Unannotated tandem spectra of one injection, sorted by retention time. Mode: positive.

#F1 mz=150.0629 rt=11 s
strong (>30%): 105.0338
medium (5-30%): 77.0394 95.0497 96.0533 106.0395 134.9407

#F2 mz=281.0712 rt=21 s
strong (>30%): 150.0773 163.0278 181.0385 216.1239 244.1167
medium (5-30%): 84.0814 87.0319 98.9763 114.0908 119.0023 145.0175 146.9969 154.0867 158.9984 161.0651 166.0705 196.0964 198.1124 201.0056 217.1247 245.1225 262.1279

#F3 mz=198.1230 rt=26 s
strong (>30%): 114.0657 126.0546 129.0223 147.0328
medium (5-30%): 85.0650 107.0590 110.0601 111.0102 111.0316 127.0074 138.0525 138.1037 145.0184 152.0700 155.0011 163.0277 165.0446 173.0093 174.9812 176.9789 181.1346 191.0253

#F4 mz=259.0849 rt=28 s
strong (>30%): 129.0222 147.0324 155.0014 173.0118 191.0224
medium (5-30%): 111.0110 115.0323 127.0078 133.0442 145.0178 151.0555 163.0277 165.0440 170.9942 174.0152 175.0258 177.0344 189.0072 209.0336 234.9510
weak (<5%): 156.0042 257.1489

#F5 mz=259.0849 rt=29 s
strong (>30%): 129.0223 147.0321 155.0013 173.0120 191.0224
medium (5-30%): 111.0120 115.0330 127.0065 133.0446 145.0168 151.0545 163.0276 165.0428 177.0355 192.0261 209.0330 221.1271 234.9497
weak (<5%): 105.0380 170.9985 175.0238 189.0037

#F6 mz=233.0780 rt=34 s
strong (>30%): 84.9595 86.0956 98.0945 105.0397 116.9852 142.9985 143.0388 163.0291 174.9864 179.0030 197.0114 198.9293 215.0202 215.0861 216.9401 231.0816 233.0771
medium (5-30%): 100.9917 133.0214 146.0951 177.0312 191.0255

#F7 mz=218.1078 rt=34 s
strong (>30%): 105.0341 197.0122 215.0221 218.1076
medium (5-30%): 77.0389 95.0608 112.9894 115.0071 117.0019 123.0228 124.0734 131.0025 133.0235 143.0014 146.0622 147.0321 149.0128 156.1391 160.9916 179.0034 198.9311 198.9973

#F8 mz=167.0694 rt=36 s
strong (>30%): 84.9597 120.0812
medium (5-30%): 77.0388 91.0554 100.9912 102.9702 103.0540 105.0420 108.0627 120.9787 121.0832 124.0764 129.0236 138.9910 151.1213
weak (<5%): 134.9420 156.9745

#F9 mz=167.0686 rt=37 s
strong (>30%): 84.9589
medium (5-30%): 86.9647 95.0499 102.9701 103.0565 105.0402 108.0687 109.0767 120.0821 120.9812 133.0152 134.9435 143.9893 150.0924

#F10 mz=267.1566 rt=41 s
strong (>30%): 267.1559
medium (5-30%): 105.0340 112.9888 133.0156 151.0281 174.9853 179.0004 181.0175 189.0444 191.0555 197.0139 207.0545 209.0686 215.0224 219.0548 232.0835 234.9539 237.0640 248.9692 249.1436 251.0157 265.1459

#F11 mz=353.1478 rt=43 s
strong (>30%): 189.0431 191.0592 207.0520 209.0691 219.0540 237.0648
medium (5-30%): 112.9906 133.0168 147.0310 149.0114 151.0280 157.0842 171.0312 173.0495 174.9837 192.0625 197.0061 210.0727 215.0191 237.0326 255.0482 351.2135

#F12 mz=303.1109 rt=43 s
strong (>30%): 157.0834 169.0172 187.0282 205.0377
medium (5-30%): 102.0906 115.0069 145.0173 151.0337 163.0284 173.0508 174.9845 189.0422 191.0568 197.0068 203.0574 207.0530 209.0684 215.0240 215.0574 233.0701 301.1758 303.1110

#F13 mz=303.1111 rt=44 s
strong (>30%): 102.0905 157.0836 169.0173 187.0271 205.0379
medium (5-30%): 115.0067 123.1165 127.0066 133.0166 145.0166 151.0339 171.0320 174.9827 189.0426 191.0575 203.0228 207.0532 209.0697 215.0163 215.0585 223.0492 303.1092

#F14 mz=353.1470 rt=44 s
strong (>30%): 191.0582 197.0047 207.0527 209.0688 219.0534 237.0649
medium (5-30%): 115.0041 133.0175 141.0927 151.0275 157.0826 169.0371 171.0338 173.0460 174.9837 187.0289 189.0415 215.0181 233.0700 238.0654 255.0479 351.2172

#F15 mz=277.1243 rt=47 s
strong (>30%): 234.9515 259.1145
medium (5-30%): 131.0019 151.0263 163.0283 171.0336 189.0433 191.0586 198.9289 205.0392 207.0524 209.0675 216.9405 219.0540 235.9499 236.9508 252.9622 253.9603 275.1108 277.1262
weak (<5%): 203.0229 260.1214

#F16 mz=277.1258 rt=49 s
strong (>30%): 234.9513 252.9626 259.1154
medium (5-30%): 105.0336 153.0239 171.0319 181.0375 189.0440 191.0603 198.9302 207.0545 209.0705 216.9412 218.9419 219.0528 235.9519 236.9529 254.9570 275.1102
weak (<5%): 131.0015 149.0146 257.0327

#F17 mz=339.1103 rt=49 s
strong (>30%): 157.0843 337.1051
medium (5-30%): 105.0338 163.0738 189.0406 201.0409 207.0606 242.0106 245.0332 257.0318
weak (<5%): 123.0431 197.0135 205.0331 209.0777 215.0212 223.9996 258.9647 275.0394 296.9182 308.9119 314.9270 339.1127

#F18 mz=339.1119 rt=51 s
strong (>30%): 157.0841 337.1040
medium (5-30%): 105.0335 207.0585 209.0773 239.0247 337.1903
weak (<5%): 149.0602 163.0797 181.0868 189.0448 198.0179 203.0242 205.0349 215.0217 242.0094 243.0561 263.0981 275.0460 291.0086 308.9150 313.9251

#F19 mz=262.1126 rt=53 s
strong (>30%): 105.0325 110.9760 127.0518 149.0135 160.9878 189.0425 191.0587 197.0128 197.0475 205.0374 207.0513 215.0218 217.0741 234.9500 236.9494 244.9360 254.9578
medium (5-30%): 117.0711 171.0292 171.0849 218.0768 252.9602

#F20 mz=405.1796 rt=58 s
strong (>30%): 199.0637 217.0741 235.0845 245.0694 263.0793
medium (5-30%): 181.0542 218.0776 227.0591 246.0732
weak (<5%): 143.1073 200.0692 236.0886 264.0835 341.1652

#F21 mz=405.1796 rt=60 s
strong (>30%): 199.0637 217.0743 235.0845 245.0693 263.0797
medium (5-30%): 181.0528 218.0782 227.0585 246.0734
weak (<5%): 200.0670 236.0880 264.0845 341.1630

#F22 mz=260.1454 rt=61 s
strong (>30%): 171.0856 180.0905 199.0645 217.0735
medium (5-30%): 118.0464 125.0959 127.0511 143.1063 144.0622 151.0701 159.0333 162.0804 173.0469 181.0532 191.0562 234.9506 235.0860 252.9595
weak (<5%): 109.0418 129.0219 155.0364 177.0417

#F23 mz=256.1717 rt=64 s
strong (>30%): 105.0332 164.1178 234.9507 252.9600
medium (5-30%): 84.9604 89.0601 133.0865 158.9288 160.9882 174.9856 187.0270 192.1138 197.0122 198.9299 199.0622 215.0231 216.9375 217.0750 235.9489 236.9478 238.1566 253.9592

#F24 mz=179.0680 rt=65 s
strong (>30%): 91.0544 105.0338 118.0466 127.0063 140.9590 145.0169 147.0323 156.9742 159.0287 163.0278 170.9643 174.9824 176.9799
medium (5-30%): 93.0592 96.0428 109.0406 125.1055 127.0558 129.0203 153.0232 155.0362 173.0522

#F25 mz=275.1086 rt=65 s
strong (>30%): 234.9508 275.1085
medium (5-30%): 198.9301 216.9410 217.1035 235.9506 236.9477 252.9622 259.1145
weak (<5%): 84.9597 105.0326 158.9284 159.0308 163.0294 173.0144 177.0405 207.0521 217.0722 229.0705 231.0801 248.9433 253.9605

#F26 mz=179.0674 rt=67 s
strong (>30%): 91.0580 105.0462 108.0802 118.0456 119.0469 129.0216 135.0931 140.9607 156.9761 158.9690 170.9614 173.0473 174.9842 176.9803
medium (5-30%): 84.9598 125.0925 134.9425 136.1035 137.1109

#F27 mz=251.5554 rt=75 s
strong (>30%): 139.0387 234.9510
medium (5-30%): 98.9742 110.9731 123.0431 128.9846 147.0461 165.9932 167.0373 179.0029 185.0480 197.0099 198.9280 203.0582 209.0097 215.0209 216.9410 227.0222 229.0372 235.9526 245.0324 247.0475

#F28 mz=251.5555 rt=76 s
strong (>30%): 139.0383 234.9513
medium (5-30%): 110.9762 123.0424 128.9862 146.9967 147.0473 179.0008 197.0121 198.9310 203.0578 209.0127 215.0199 216.9408 227.0230 229.0389 235.9510 245.0354
weak (<5%): 165.0076 165.9925 185.0459 202.0129

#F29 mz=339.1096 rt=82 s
strong (>30%): 337.1046
medium (5-30%): 105.0323 139.0390 163.0756 181.0825 183.0980 215.0219 296.9120 339.1107
weak (<5%): 84.9583 123.0430 147.0436 171.0277 185.0496 197.0107 205.0527 225.1142 227.0607 229.0383 261.0592 290.8917 312.9268

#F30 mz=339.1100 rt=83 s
strong (>30%): 337.1041
medium (5-30%): 105.0331 139.0382 163.0768 181.0889 183.0982 215.0253 258.9610
weak (<5%): 140.0420 181.0479 184.1057 197.0140 198.9833 217.0777 219.0558 255.0559 273.0670 299.9082 303.0455 308.9102 331.2180 339.1123

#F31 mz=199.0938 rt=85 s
strong (>30%): 156.9719 174.9816 176.9804
medium (5-30%): 91.0567 98.9755 105.0367 106.9926 116.9773 120.9531 125.0009 138.9622 140.9607 158.9706 160.0273 171.0343 175.9768 185.0478 192.9850 194.9906 197.0127
weak (<5%): 95.0499

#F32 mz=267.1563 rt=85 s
strong (>30%): 267.1568
medium (5-30%): 84.9614 105.0347 144.9917 160.9985 163.0038 167.0672 181.0151 197.0100 201.0441 209.0763 215.0248 215.0617 228.9305 234.9490 249.1437 251.1384 265.1399
weak (<5%): 174.9820 178.9993 248.9540 252.1449

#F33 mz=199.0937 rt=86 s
strong (>30%): 156.9734 174.9836 176.9799
medium (5-30%): 91.0544 95.0846 97.0072 105.0340 106.9911 120.9547 125.0027 138.9661 147.0370 151.0394 155.9931 158.0117 158.9706 171.0326 177.9814 179.0032 192.9818 194.9919 197.0101

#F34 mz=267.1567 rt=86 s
strong (>30%): 267.1563
medium (5-30%): 84.9614 98.9829 105.0322 140.0576 144.9912 149.0606 163.0014 170.9647 179.0012 181.0132 197.0114 198.0470 205.1318 209.0744 215.0218 223.1399 227.0223 234.9502 249.1454 251.1388 265.1494

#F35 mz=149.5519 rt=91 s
strong (>30%): 77.0397 105.0348
medium (5-30%): 78.0438 95.0499 98.9760 106.0366 125.0283 141.0212 143.0383
weak (<5%): 56.9665 104.9817 145.0125 147.0344

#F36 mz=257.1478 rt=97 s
strong (>30%): 234.9509 252.9588
medium (5-30%): 84.9599 105.0340 130.0498 158.9272 171.0303 176.9397 189.0435 197.0108 198.9284 207.0521 210.0428 215.0227 215.0607 216.9392 228.0529 230.9318 235.9482 236.9460 239.0595 248.9386

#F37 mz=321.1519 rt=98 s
strong (>30%): 303.1398
medium (5-30%): 105.0345 139.0385 174.0262 197.0151 210.0471 215.0215 215.0611 228.0527 257.0705 275.1098 304.1418 319.1357 321.1492
weak (<5%): 123.0449 162.0565 179.0001 191.0263 235.0800 239.0538 254.0349 275.0282

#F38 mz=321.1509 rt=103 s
strong (>30%): 303.1409 319.1341 321.1507
medium (5-30%): 105.0338 197.0096 215.0226 257.0696 275.1085 277.0316 304.1421
weak (<5%): 84.9611 129.0219 160.9914 174.9863 179.0023 191.0213 248.9438 261.1174 282.0249 292.9038

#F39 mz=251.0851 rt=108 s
strong (>30%): 234.9518
medium (5-30%): 84.9597 198.9294 216.9406
weak (<5%): 105.0341 169.0489 173.0467 174.9828 179.0003 181.0469 184.9687 191.0216 197.0169 197.0446 199.0299 203.0571 215.0205 221.0682 235.9481

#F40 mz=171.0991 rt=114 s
strong (>30%): 111.0075 141.0544
medium (5-30%): 68.9979 84.9593 91.0544 112.0095 126.0313
weak (<5%): 81.0345 81.0701 85.0296 88.9514 93.0707 95.0502 111.0436 124.0137 127.0372 134.9400 142.0177 142.9872 152.9535 153.0171 160.0270

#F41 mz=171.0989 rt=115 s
strong (>30%): 111.0078
medium (5-30%): 68.9980 84.9597 91.0530 113.0123 126.0307 141.0544 152.9521
weak (<5%): 77.0404 81.0358 81.0692 88.9550 97.0074 98.9865 105.0438 112.0107 122.0197 124.0129 129.0247 142.9776 151.0378 160.0276

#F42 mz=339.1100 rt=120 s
strong (>30%): 337.1043
medium (5-30%): 105.0344 163.0734 197.0128 217.0385
weak (<5%): 84.9626 137.0571 181.0185 193.1303 198.0155 215.0224 219.0237 233.0739 235.0401 237.0315 258.9603 261.0331 279.0511 308.9087 313.9301 323.1532 337.1935

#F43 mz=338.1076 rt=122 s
strong (>30%): 276.9076 294.9177 312.9272 338.1070
medium (5-30%): 137.0615 179.0049 197.0090 203.0602 215.0235 217.0383 221.0711 223.0923 233.0641 235.0493 241.0307 261.0303 285.0652 290.8966 295.9165 296.9178 308.9112 313.9266

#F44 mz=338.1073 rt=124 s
strong (>30%): 294.9174 312.9281 338.1083
medium (5-30%): 95.0505 105.0324 137.0564 185.0812 193.1335 197.0119 203.0583 215.0246 221.0727 233.0751 276.9059 296.9234 321.1304 323.1539

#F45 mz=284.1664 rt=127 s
strong (>30%): 114.0657 217.0388
medium (5-30%): 89.0596 105.0315 137.0598 173.0472 174.9842 193.1326 197.0450 199.0267 203.0552 215.0241 217.0727 221.0701 235.0495 244.9331 249.0356 249.1603 252.9585 265.1453 267.0475 267.1677

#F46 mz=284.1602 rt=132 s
strong (>30%): 114.0657 219.1494 249.1594
medium (5-30%): 115.0701 173.0486 177.1386 181.0118 191.1540 199.0266 215.0580 217.0362 220.1512 221.1643 234.9492 235.0460 237.1596 249.0388 265.1513 267.0469 267.1714
weak (<5%): 215.0223 238.1653

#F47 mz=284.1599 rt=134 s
strong (>30%): 114.0661 249.1594
medium (5-30%): 177.1384 191.1551 217.0380 219.1490 221.1628 234.9511 235.0501 237.1607 244.9368 250.1630 265.1470 267.0505 267.1694 284.1600
weak (<5%): 199.0260 215.0219 217.0737 220.1521 243.0537 260.0511

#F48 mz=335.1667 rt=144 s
strong (>30%): 303.1420 335.1671
medium (5-30%): 105.0334 137.0606 149.0610 150.0619 167.0710 181.0482 197.0103 264.0957 294.9195 304.1451 312.9279
weak (<5%): 106.0371 162.0538 215.0243 233.0705 250.9403 308.9082 313.9289 317.1476 319.1593

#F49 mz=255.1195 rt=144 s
strong (>30%): 191.1543 219.1479 234.9508 237.1597 252.9598
medium (5-30%): 107.0603 108.0667 121.0756 149.1052 174.9824 197.0127 198.9289 207.0586 209.1635 216.9391 220.1496 235.9509 236.9494 238.1611 255.1205
weak (<5%): 167.1180 237.1248

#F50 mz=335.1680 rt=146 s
strong (>30%): 303.1406
medium (5-30%): 149.0583 150.0611 179.0014 197.0117 215.0193 264.0971 294.9170 304.1432 312.9311 335.1722
weak (<5%): 105.0329 137.0574 153.0507 181.0477 191.1170 194.0805 219.0580 231.0615 245.0646 258.9601 277.1080

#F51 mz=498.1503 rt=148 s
strong (>30%): 185.0807
medium (5-30%): 153.0546 154.0617 170.0578 186.0835 194.0571 197.0808 209.0822 227.0895 251.1236 259.0659 268.0703 317.0835 403.0899
weak (<5%): 133.0503 167.0693 219.0149 281.1017 281.1348 283.1507 337.1036 471.1094

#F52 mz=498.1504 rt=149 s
strong (>30%): 185.0804
medium (5-30%): 153.0542 154.0601 170.0571 186.0830 197.0820 209.0812 227.0906 251.1241 259.0655 268.0695 313.0575 317.0839 403.0914
weak (<5%): 115.0389 133.0498 194.0568 219.0168 223.0562 237.0267 281.1016 283.1545

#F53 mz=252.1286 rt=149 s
strong (>30%): 191.1533 219.1482 234.9507 237.1600
medium (5-30%): 107.0602 108.0667 121.0761 123.0819 126.0772 188.1433 198.9299 201.0457 216.9389 235.9518 252.1285
weak (<5%): 105.0350 147.0905 151.0756 174.9834 192.1618 209.1649 234.1486

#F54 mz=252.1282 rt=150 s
strong (>30%): 191.1543 219.1486 234.9521 237.1603 252.1282
medium (5-30%): 105.0368 107.0582 108.0676 121.0740 139.0830 151.0749 163.0780 179.0042 187.0266 198.9313 200.9464 216.9401 220.1533 234.1501 235.9480 236.9501 239.9352

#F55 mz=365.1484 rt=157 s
strong (>30%): 305.1577 363.1629
medium (5-30%): 306.1596
weak (<5%): 243.0538 317.0404 335.0480 347.1650 353.0582

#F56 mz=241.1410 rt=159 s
strong (>30%): 105.0340 126.0545 146.9965 217.0755 241.1406
medium (5-30%): 95.0495 110.9748 125.0688 127.0581 128.9853 135.0814 161.0145 163.0754 171.0320 179.0028 181.0541 189.0456 197.0514 199.0650 215.0579 225.0438 233.0699

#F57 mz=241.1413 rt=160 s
strong (>30%): 105.0341 126.0550 217.0750 241.1415
medium (5-30%): 110.9738 111.0312 123.0811 125.0705 127.0591 128.9858 146.9979 153.0210 163.0737 165.0077 171.0336 181.0528 189.0405 199.0624 203.0618 215.0576 225.0414 233.0699

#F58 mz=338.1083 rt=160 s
strong (>30%): 114.0637 164.0699 181.0549 199.0646 217.0745 233.0705 234.1243 258.9643 261.0666 294.9176 312.9234 321.1810 338.1107
medium (5-30%): 124.0871 151.0759 215.0615 276.9059 279.0877 280.1355 281.1291 305.1490 320.1750

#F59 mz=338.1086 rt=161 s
strong (>30%): 294.9187 338.1083
medium (5-30%): 105.0328 109.0696 114.0698 156.0132 215.0213 217.0755 231.0547 234.0982 234.1229 239.0614 243.0556 245.0755 258.9596 261.0657 276.9068 277.1133 281.1290 305.1517 312.9322 336.1827

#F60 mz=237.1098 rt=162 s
strong (>30%): 234.9513
medium (5-30%): 98.9763 105.0341 107.0874 108.0798 114.0649 116.9818 123.0680 126.0546 135.0876 137.0950 149.0932 150.0909 174.9881 197.0199 198.9311 203.0611 215.0249 216.9386 218.1570 219.1492 237.1106

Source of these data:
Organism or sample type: Homo sapiens
MS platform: impact
Preparation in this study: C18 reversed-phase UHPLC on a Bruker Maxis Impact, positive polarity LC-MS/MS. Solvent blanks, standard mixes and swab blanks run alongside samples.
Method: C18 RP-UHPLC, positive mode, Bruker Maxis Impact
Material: Urine
Project: SEED - Disease-associated microbial species, for disease diagnosis and preventionof Type I diabetes
